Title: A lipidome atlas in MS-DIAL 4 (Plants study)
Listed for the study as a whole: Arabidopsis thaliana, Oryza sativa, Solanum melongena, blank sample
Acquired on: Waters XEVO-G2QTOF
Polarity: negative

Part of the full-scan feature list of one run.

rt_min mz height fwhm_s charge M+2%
0.18 197.8082 3.2e2 3 - -
0.18 124.0499 2.6e2 6 - -
0.19 116.9280 3.2e2 2 - -
0.19 229.8770 3.0e2 2 - -
0.19 261.8927 4.3e2 4 - -
0.19 101.9330 3.4e2 2 - -
0.20 206.9744 4.8e2 2 - -
0.20 320.7123 3.9e2 2 - -
0.20 144.8784 2.9e2 2 - -
0.21 215.8701 4.6e2 3 - -
0.21 145.9312 3.2e2 6 - -
0.21 401.9260 2.4e2 3 - -
0.21 271.9241 2.7e2 1 - -
0.21 129.9336 2.5e2 2 - -
0.22 144.8820 3.3e2 1 - -
0.23 222.7936 3.1e2 2 - -
0.23 146.9659 6.9e2 6 - -
0.23 167.8787 3.1e2 2 - -
0.23 148.0533 2.8e2 1 - -
0.23 159.9774 2.8e2 2 - -
0.23 136.0511 2.7e2 2 - -
0.24 472.2436 6.7e2 5 - -
0.24 929.4876 5.4e2 7 - -
0.24 224.7899 2.9e2 2 - -
0.24 626.1353 7.3e2 7 - -
0.24 342.1066 5.2e2 2 - -
0.24 160.9779 3.6e2 6 - -
0.25 275.9215 5.7e2 4 - -
0.25 470.2309 4.8e2 2 - -
0.25 928.4924 4.8e2 2 - -
0.25 225.0624 3.7e2 4 - -
0.25 930.4940 3.4e2 2 - -
0.25 325.0922 2.9e2 4 - -
0.25 113.0230 2.8e2 3 - -
0.26 471.1497 6.0e2 5 - -
0.26 996.4685 2.7e2 3 - -
0.26 471.0787 2.6e2 2 - -
0.27 145.9489 6.6e2 5 - -
0.27 693.1066 5.4e2 5 - -
0.27 182.9708 5.4e2 5 - -
0.27 101.0241 3.4e2 5 - -
0.27 144.8825 2.5e2 7 - -
0.28 175.0272 6.9e2 5 - -
0.28 385.1166 6.4e2 5 - -
0.28 174.9590 4.4e2 5 - -
0.28 431.1891 3.8e2 7 - -
0.28 177.0398 3.6e2 3 - -
0.30 115.0041 6.0e2 5 - -
0.30 593.1563 4.1e2 6 - -
0.32 527.1003 4.7e2 6 - -
0.32 106.0406 3.5e2 8 - -
0.32 157.0527 2.9e2 9 - -
0.33 210.9831 3.9e2 3 - -
0.33 461.0777 2.4e2 6 - -
0.34 543.0966 7.8e2 4 - -
0.34 257.0232 5.2e2 6 - -
0.34 672.1323 3.7e2 7 - -
0.35 463.0894 7.6e2 7 - -
0.35 367.0994 3.6e2 3 - -
0.35 101.9319 3.5e2 3 - -
0.35 159.9747 4.0e2 3 - -
0.35 171.9478 2.9e2 3 - -
0.36 453.0110 4.0e2 4 - -
0.36 407.0078 3.9e2 2 - -
0.36 479.9545 3.0e2 3 - -
0.36 101.9353 4.7e2 3 - -
0.36 436.0060 3.2e2 3 - -
0.37 452.0084 3.4e2 2 - -
0.37 705.1678 3.3e2 2 1 -
0.37 145.9276 2.9e2 2 - -
0.37 116.9299 2.4e2 4 - -
0.37 136.0522 2.4e2 2 - -
0.37 308.0866 2.4e2 3 - -
0.38 255.8235 3.6e2 3 - -
0.38 390.0032 2.6e2 1 - -
0.39 369.0916 3.9e2 2 - -
0.39 257.8200 3.8e2 1 - -
0.39 129.9365 3.1e2 2 - -
0.39 450.9958 2.7e2 3 - -
0.39 125.0353 2.7e2 1 - -
0.40 148.0541 2.5e2 3 - -
0.40 256.9539 4.3e2 10 - -
0.40 313.9675 3.7e2 1 - -
0.40 132.8695 3.2e2 2 - -
0.41 249.9785 6.1e2 3 - -
0.41 102.9491 4.8e2 3 - -
0.41 180.9008 3.8e2 3 - -
0.41 231.9331 4.5e2 2 - -
0.41 145.9309 4.2e2 3 - -
0.41 225.8983 2.6e2 2 - -
0.42 187.9408 4.9e2 1 - -
0.42 281.9524 4.1e2 2 - -
0.42 215.8714 3.3e2 4 - -
0.42 239.9039 3.6e2 3 - -
0.42 135.9013 3.0e2 3 - -
0.42 210.9495 4.7e2 3 - -
0.42 229.8781 2.8e2 4 - -
0.42 327.2182 2.4e2 4 - -
0.43 369.0834 5.2e2 1 - -
0.43 320.7128 3.5e2 3 - -
0.43 180.9189 3.0e2 2 - -
0.44 354.0909 7.7e2 4 - -
0.44 299.0058 2.5e2 2 - -
0.44 341.0433 4.4e2 3 - -
0.45 299.8686 2.8e2 3 - -
0.45 187.8615 2.5e2 5 - -
0.45 123.0551 3.1e2 2 - -
0.45 136.0521 2.9e2 7 - -
0.45 369.0782 2.7e2 2 - -
0.45 127.8703 2.6e2 4 - -
0.45 144.8789 3.3e2 2 - -
0.45 341.0522 3.2e2 3 - -
0.46 477.9564 3.0e2 3 - -
0.47 183.1035 2.5e2 5 - -
0.47 190.9324 2.4e2 2 - -
0.48 255.8235 6.1e2 4 - -
0.48 479.9488 4.3e2 1 - -
0.48 145.9267 3.7e2 2 - -
0.48 129.9372 3.2e2 4 - -
0.48 210.9492 5.3e2 3 - -
0.48 320.7175 4.1e2 3 - -
0.48 407.0035 3.2e2 6 - -
0.48 116.9280 2.5e2 2 - -
0.49 475.9357 2.6e2 6 - -
0.50 148.0500 2.8e2 2 - -
0.50 369.0808 4.3e2 2 - -
0.51 259.8113 3.3e2 2 - -
0.51 137.0086 2.8e2 4 - -
0.51 229.8716 3.1e2 2 - -
0.51 303.9441 2.8e2 2 - -
0.52 261.8933 3.7e2 7 - -
0.52 197.8092 2.9e2 2 - -
0.52 257.8213 7.3e2 2 - -
0.54 308.0917 2.9e2 2 - -
0.54 625.1449 2.5e2 3 - -
0.54 210.9532 4.2e2 5 - -
0.55 191.0538 6.9e2 2 - -
0.55 221.8431 6.0e2 7 - -
0.55 101.9333 5.5e2 5 - -
0.56 144.8815 3.2e2 3 - -
0.56 320.7102 2.9e2 4 - -
0.56 120.0571 2.8e2 2 - -
0.56 299.8685 2.6e2 3 - -
0.57 106.0392 2.7e2 4 - -
0.58 257.8186 8.1e2 11 - -
0.58 256.9550 3.9e2 2 - -
0.58 160.8425 3.2e2 3 - -
0.58 116.9281 4.7e2 1 - -
0.58 178.9759 4.3e2 3 - -
0.58 207.8357 4.0e2 3 - -
0.58 102.9309 3.1e2 2 - -
0.59 125.8757 2.6e2 5 - -
0.60 136.0526 3.2e2 2 - -
0.60 191.0552 4.4e2 4 - -
0.60 146.9381 3.0e2 3 - -
0.60 261.8903 2.8e2 1 - -
0.61 354.0904 5.9e2 3 - -
0.61 191.0591 4.8e2 3 - -
0.61 320.7173 4.0e2 6 - -
0.61 160.8440 2.5e2 3 - -
0.62 229.8729 3.1e2 4 - -
0.62 299.0070 2.5e2 2 - -
0.62 322.7196 4.1e2 2 - -
0.62 303.9417 3.2e2 3 - -
0.62 159.9758 2.6e2 1 - -
0.62 239.9048 2.6e2 2 - -
0.63 124.0511 4.1e2 6 - -
0.63 210.9478 3.6e2 4 - -
0.63 324.7165 2.4e2 3 - -
0.63 320.7211 3.7e2 2 - -
0.63 162.8394 3.6e2 1 - -
0.65 178.9770 5.9e2 2 - -
0.65 341.0537 4.3e2 3 - -
0.65 145.9309 3.7e2 2 - -
0.65 261.8957 2.4e2 4 - -
0.66 161.8506 3.5e2 3 - -
0.66 322.7144 3.9e2 4 - -
0.67 341.0463 3.1e2 2 - -
0.67 148.0521 2.4e2 4 - -
0.67 255.8223 6.7e2 3 - -
0.67 256.9533 6.0e2 2 - -
0.67 352.0775 3.7e2 4 - -
0.67 320.7144 3.4e2 3 - -
0.68 180.8968 4.4e2 1 - -
0.68 150.0668 2.7e2 3 - -
0.68 106.0413 2.7e2 3 - -
0.69 136.0508 2.6e2 7 - -
0.69 146.9645 2.6e2 2 - -
0.69 309.1996 2.4e2 2 - -
0.69 263.8895 2.6e2 6 - -
0.69 215.8707 2.6e2 5 - -
0.71 205.8408 3.7e2 2 - -
0.71 129.9357 3.5e2 5 - -
0.71 303.9376 3.1e2 5 - -
0.71 322.7183 4.5e2 2 - -
0.71 127.8701 2.8e2 1 - -
0.71 223.8396 2.9e2 2 - -
0.71 477.9515 2.4e2 3 - -
0.72 320.7127 2.4e2 2 - -
0.73 123.0555 2.7e2 7 - -
